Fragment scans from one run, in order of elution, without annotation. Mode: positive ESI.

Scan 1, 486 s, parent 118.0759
# 50-100%
118.081
# 5-20%
117.088 118.112 118.442

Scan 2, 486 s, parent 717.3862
# 50-100%
169.102 177.128 237.089 247.119 313.120 391.082 415.212 451.135 535.246 659.378 714.374 714.462 715.422
# 20-50%
193.159 247.184 284.127 337.028 379.166 389.215 423.414 469.382 533.275 571.239 599.510 653.454 659.474 696.624 714.622

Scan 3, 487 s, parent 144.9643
# 50-100%
121.957
# 5-20%
103.952 131.949
# 0-5%
123.952

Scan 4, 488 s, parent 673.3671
# 50-100%
137.030 167.138 172.105 177.086 191.088 253.163 279.073 331.115 340.276 615.395 655.280 671.384 671.516
# 20-50%
118.077 127.065 149.074 166.064 195.115 215.131 277.232 293.174 295.115 306.119 437.321 462.326 568.459 669.453 670.412

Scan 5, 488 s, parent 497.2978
# 50-100%
153.043 495.219 495.294 495.339
# 20-50%
97.062 128.141 136.064 149.111 173.060 181.089 212.043 217.115 230.135 232.068 233.168 249.114 284.218 301.226 349.110 393.183 405.350 408.760 419.346 439.289 459.301 479.423 494.514 495.776

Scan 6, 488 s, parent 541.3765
# 50-100%
275.107
# 20-50%
137.115 165.056 181.082 213.165 231.082 235.149 275.075 276.075 283.126 313.153 337.253 483.322 483.386
# 5-20%
123.083 237.099 240.230 258.027 267.240 269.163 300.233 367.201 375.106 415.393 481.383 523.409 539.184 539.361

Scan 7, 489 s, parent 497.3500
# 50-100%
497.345
# 5-20%
209.086 251.133 287.151 495.348
# 0-5%
83.048 89.062 123.039 143.100 212.125 221.148 231.078 235.092 239.150 253.071 256.224 269.135 284.120 285.093 309.124 362.177 363.290 382.263 383.274 407.154 439.367 441.318 459.271

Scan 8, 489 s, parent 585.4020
# 50-100%
585.406
# 20-50%
319.141
# 5-20%
111.080 133.087 273.161 280.259 320.145 330.315 368.255 527.391 527.445 547.560 568.505 583.462
# 0-5%
143.033 157.051 193.130 227.123 235.214 236.243 264.247 283.189 339.225 340.301 341.154 345.211 568.575 583.386

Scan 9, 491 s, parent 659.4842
# 50-100%
659.489
# 0-5%
97.097 121.074 131.964 165.129 181.140 185.089 191.082 211.151 217.202 227.143 270.234 278.243 285.759 317.221 327.169 375.194 375.226 375.280 379.221 406.217 406.250 426.219 449.362 487.394 613.471 656.499 657.477

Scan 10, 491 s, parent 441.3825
# 50-100%
441.378
# 20-50%
162.146 174.141 189.161 292.012 293.303 424.409 425.417 439.397
# 5-20%
99.049 137.063 149.103 221.173 223.146 227.192 257.213 273.228 279.279 288.259 303.245 310.319 335.111 367.221 380.289 405.394 409.298 423.402 438.516

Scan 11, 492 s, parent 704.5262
# 50-100%
704.522
# 5-20%
97.060 179.140 199.170 215.093 247.086 249.106 251.168 263.161 300.190 311.244 322.185 323.178 351.213 401.367 403.260 419.211 419.253 423.358 423.392 428.303 469.355 486.385 531.364 613.516 701.472 701.507 702.483

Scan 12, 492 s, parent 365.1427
# 50-100%
365.140
# 5-20%
127.078 157.124 179.106 193.085 223.199 245.115 299.222 305.188 315.236 349.331 363.189 363.224
# 0-5%
324.335 363.259

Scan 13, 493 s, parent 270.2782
# 50-100%
270.275
# 5-20%
107.068 111.117 143.098 182.090 200.190 237.224
# 0-5%
109.061 135.982 153.114 163.200 197.134 199.164 211.088 233.122 237.186 238.225 252.156

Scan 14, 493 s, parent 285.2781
# 50-100%
285.274
# 20-50%
97.066
# 5-20%
89.054 93.075 97.096 103.063 107.101 117.083 127.112 135.113 162.954 164.140 171.136 191.170 193.108 195.171 229.210 240.227 243.132 265.249
# 0-5%
177.175 223.139

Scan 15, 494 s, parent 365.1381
# 50-100%
365.139
# 5-20%
125.096 149.023 165.090 179.126 181.160 209.155 223.122 279.149 285.278 329.198 346.207 363.220 363.254 363.284
# 0-5%
141.981 161.091 203.166 231.079 237.105 348.179 349.164

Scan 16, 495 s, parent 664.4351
# 50-100%
241.205 254.147 281.141 438.404 531.360 661.528 662.498 664.445
# 20-50%
166.055 177.096 177.111 178.109 199.135 204.992 210.022 243.208 292.176 313.190 319.158 325.282 337.165 452.329 479.331 622.759 661.432 661.488 661.579 662.454

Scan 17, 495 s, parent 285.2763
# 50-100%
285.272
# 5-20%
83.076 85.101 103.073 115.075 121.103 125.091 163.140 187.146 190.087 199.148 203.178 215.203 242.279 243.260
# 0-5%
95.099 145.123 181.152 191.176 214.147 216.103 247.226 261.240 269.288

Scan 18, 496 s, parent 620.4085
# 50-100%
133.085 177.109 617.920 617.992
# 20-50%
89.062 191.127 245.921 247.969 248.013 267.931 290.924 321.197 331.950 415.967 475.990 477.974 539.997 540.044 557.998 609.306 617.449 617.825 618.051 618.411 618.489

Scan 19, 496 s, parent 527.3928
# 50-100%
107.084 133.122 225.155 338.166 525.333 525.364
# 20-50%
151.163 166.055 197.063 228.022 234.103 265.168 269.150 323.176 330.262 356.920 358.172 367.267 371.348 389.283 408.102 414.394 436.187 439.239 457.344 492.493 493.194 525.013

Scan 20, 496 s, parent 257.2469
# 50-100%
97.090 103.067 105.069 117.076 149.137 192.981 228.226 229.199 230.079
# 20-50%
230.227

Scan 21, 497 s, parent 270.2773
# 50-100%
270.273
# 5-20%
229.252
# 0-5%
109.093 115.072 137.040 157.036 170.147 171.089 184.182 251.185 254.247

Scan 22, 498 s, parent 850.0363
# 50-100%
808.000
# 20-50%
808.059 809.004
# 5-20%
161.157 174.139 216.955 225.920 227.168 265.213 300.967 309.178 349.218 351.205 359.941 475.367 478.298 483.394 551.350 566.952 624.821 637.397 675.993 676.934 691.485 846.596 847.504 847.569 847.769

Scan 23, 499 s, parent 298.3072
# 50-100%
117.073 140.068 257.247 258.250
# 20-50%
97.069 137.116 167.110 172.169 221.078 235.121 244.168 252.071 278.288
# 5-20%
193.985 261.109

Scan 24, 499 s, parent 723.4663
# 50-100%
723.461
# 0-5%
133.102 174.136 181.124 183.177 255.238 270.263 296.203 367.134 393.222 411.331 417.247 455.229 456.231 469.234 491.335 509.407 523.282 565.418 637.429 663.475 697.389 720.230 720.407 720.455 721.390 721.497 721.554

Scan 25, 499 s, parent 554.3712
# 50-100%
112.124 117.089 133.081 166.090 178.085 188.095 254.127 282.243 321.172 341.337 417.206 543.381 551.349 551.483 551.875 552.397
# 20-50%
89.062 99.103 157.118 183.201 266.175 276.162 326.251 428.318 443.288 481.237 543.344 552.240

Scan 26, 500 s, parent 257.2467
# 50-100%
257.251
# 5-20%
123.101 153.134 173.158 181.084 229.197 239.147 247.229 255.209
# 0-5%
230.212

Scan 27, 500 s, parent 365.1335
# 50-100%
115.072 127.083 183.032 193.143 217.195 239.169 249.104 251.227 298.234 330.157 363.236
# 20-50%
124.045 317.170 321.253 360.811 363.174

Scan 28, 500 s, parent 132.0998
# 50-100%
132.101
# 20-50%
121.964
# 5-20%
86.085 86.103 121.984

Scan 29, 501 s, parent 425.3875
# 50-100%
92.058 95.082 147.125 167.145 193.199 205.194
# 20-50%
108.052 111.070 149.137 157.079 180.179 189.166 191.137 202.104 203.181 228.186 230.203 233.114 239.177 243.216 245.222 255.219 291.167 294.340 299.249 299.304 329.279 407.298

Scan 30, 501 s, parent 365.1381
# 50-100%
365.143
# 20-50%
363.194
# 5-20%
123.038 125.136 149.121 162.042 175.156 193.122 197.094 224.114 265.150 319.278 348.300 363.264
# 0-5%
163.085

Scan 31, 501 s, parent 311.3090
# 50-100%
293.261 309.188
# 20-50%
85.080 111.098 181.060 195.113 253.161 255.234 293.232 293.294 294.280 309.145
# 5-20%
270.272

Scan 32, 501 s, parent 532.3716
# 50-100%
117.101 133.089 176.118 185.117 197.241 211.100 215.146 218.132 241.261 254.304 268.153 277.107 305.228 342.391 347.247 395.427 415.293 442.373 473.444 521.368 525.315 530.331 530.422
# 20-50%
183.094 305.173

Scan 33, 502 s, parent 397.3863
# 50-100%
397.385
# 5-20%
95.090 113.062 113.100 119.097 121.108 123.115 127.156 131.092 135.116 147.112 148.122 149.089 159.122 161.134 162.142 175.157 189.163 190.170 201.160 203.186 205.104 217.187 229.201 302.296 313.300 321.249 379.303

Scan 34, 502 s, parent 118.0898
# 50-100%
118.088
# 20-50%
117.069
# 5-20%
118.132 118.184

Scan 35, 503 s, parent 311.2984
# 50-100%
111.075 118.094 121.098 125.096 156.116 177.163 191.179 213.195 223.204 293.338 309.153 309.240
# 20-50%
247.286 250.029 253.139 271.293 293.275
# 5-20%
175.113

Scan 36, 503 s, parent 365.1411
# 50-100%
123.033 135.111 179.068 193.081 205.080 222.065 263.130 265.110 307.182 363.105 363.267
# 20-50%
304.269 363.183

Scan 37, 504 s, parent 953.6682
# 50-100%
113.075 134.092 191.145 231.171 267.152 281.130 319.326 345.213 351.191 403.224 483.376 593.424 631.449 949.768 950.762 951.650
# 20-50%
173.137 225.166 277.220 355.227 383.412 415.155 449.301 487.254 609.514 639.424 775.471 950.851

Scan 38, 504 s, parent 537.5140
# 50-100%
282.277
# 20-50%
282.345 283.284 299.306
# 5-20%
118.092 119.084 209.011 258.276 279.168 281.269 281.303 281.344 282.199 284.255 284.285 299.371 310.334 337.130 355.082 358.149 374.913 446.402 519.532 520.451 522.392 535.235 535.352 535.409

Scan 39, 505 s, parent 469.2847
# 50-100%
109.111 134.104 166.105 170.086 226.220 239.093 281.259 321.168 381.192 432.213 451.424 466.320 466.361 467.256 467.343 467.396
# 20-50%
177.093 219.204 223.083 363.171 382.405 411.205 425.330 466.558 467.312

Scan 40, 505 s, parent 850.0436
# 50-100%
808.005
# 20-50%
809.007
# 5-20%
95.087 163.111 184.074 185.123 225.128 245.938 287.176 299.924 335.224 357.963 359.955 369.303 386.218 440.229 455.315 467.269 471.960 543.995 563.981 656.002 659.508 675.992 676.999 846.571 846.636 847.604

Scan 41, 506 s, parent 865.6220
# 50-100%
193.113 469.276 469.299 477.334 477.358 861.678 863.535
# 20-50%
193.132 230.136 241.054 267.150 309.209 316.165 324.091 330.236 354.253 379.216 394.278 419.150 421.257 430.253 470.274 476.370 493.441 517.364 604.428 628.434 863.646

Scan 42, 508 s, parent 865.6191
# 50-100%
107.060 115.960 189.152 247.229 309.216 319.123 431.312 477.333 477.384 495.302 579.518 863.529
# 20-50%
127.072 209.066 237.215 253.248 291.152 343.303 355.247 413.280 455.342 473.236 483.375 543.347 559.503 595.384 607.529 797.458

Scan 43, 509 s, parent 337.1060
# 50-100%
97.100 114.085 123.045 125.148 151.067 156.154 161.082 163.153 181.090 198.189 212.205 240.233 251.246 261.254 263.236 321.314 335.221
# 20-50%
97.065 109.092 177.147 177.174 203.187 254.247 275.155 279.159 291.277 301.215 303.273

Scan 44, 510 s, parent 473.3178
# 50-100%
249.061 361.185 417.246
# 20-50%
305.122
# 5-20%
95.056 95.083 107.090 179.180 249.103 283.151 305.175 306.125 306.159 362.189 362.246 363.174 363.212 418.238 418.278 419.338 471.280 471.343
# 0-5%
191.065 250.057 251.068 453.342 457.378 470.380

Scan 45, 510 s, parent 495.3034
# 50-100%
495.302
# 5-20%
87.042 101.056 133.088 165.130 191.075 193.119 199.144 215.076 231.217 241.229 252.271 263.104 283.174 307.141 331.219 337.106 351.324 379.230 381.189 398.302 404.301 409.355 428.210 479.445 492.366 493.237 493.324

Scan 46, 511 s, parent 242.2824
# 50-100%
242.284
# 5-20%
197.148

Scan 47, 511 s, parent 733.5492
# 50-100%
731.456 731.495
# 20-50%
99.078 107.097 135.080 166.093 175.132 179.070 200.210 206.087 207.091 242.273 249.169 293.213 329.155 365.143 381.185 401.234 415.299 461.338 483.335 578.461 637.432 643.537 730.511 730.547 731.353 731.388

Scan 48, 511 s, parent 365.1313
# 50-100%
365.134
# 5-20%
99.117 107.052 115.075 135.085 175.114 185.147 195.124 225.071 251.192 291.161 303.268 307.110 349.183 363.184 363.230
# 0-5%
167.105 217.121 237.119 345.172

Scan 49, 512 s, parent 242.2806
# 50-100%
242.283
# 5-20%
113.053 126.096

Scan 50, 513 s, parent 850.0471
# 50-100%
808.020
# 20-50%
808.964 850.036
# 5-20%
95.085 109.065 115.111 119.071 121.106 161.129 174.992 175.120 176.106 227.925 248.931 275.216 363.269 429.189 453.950 461.347 512.077 516.007 537.367 563.954 578.329 675.957 808.088 834.692 847.554

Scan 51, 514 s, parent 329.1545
# 50-100%
329.156
# 20-50%
95.049 151.147 197.079 283.160
# 5-20%
121.059 123.041 162.036 172.992 259.214 271.118 281.901 286.304 307.194 312.254 327.262

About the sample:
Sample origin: Homo sapiens
Instrument: maXis
Preparation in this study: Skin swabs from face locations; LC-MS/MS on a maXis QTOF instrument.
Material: facial skin swab
Treatment: no cleanser (washout, water only)
Time: end of washout, week 4
Study: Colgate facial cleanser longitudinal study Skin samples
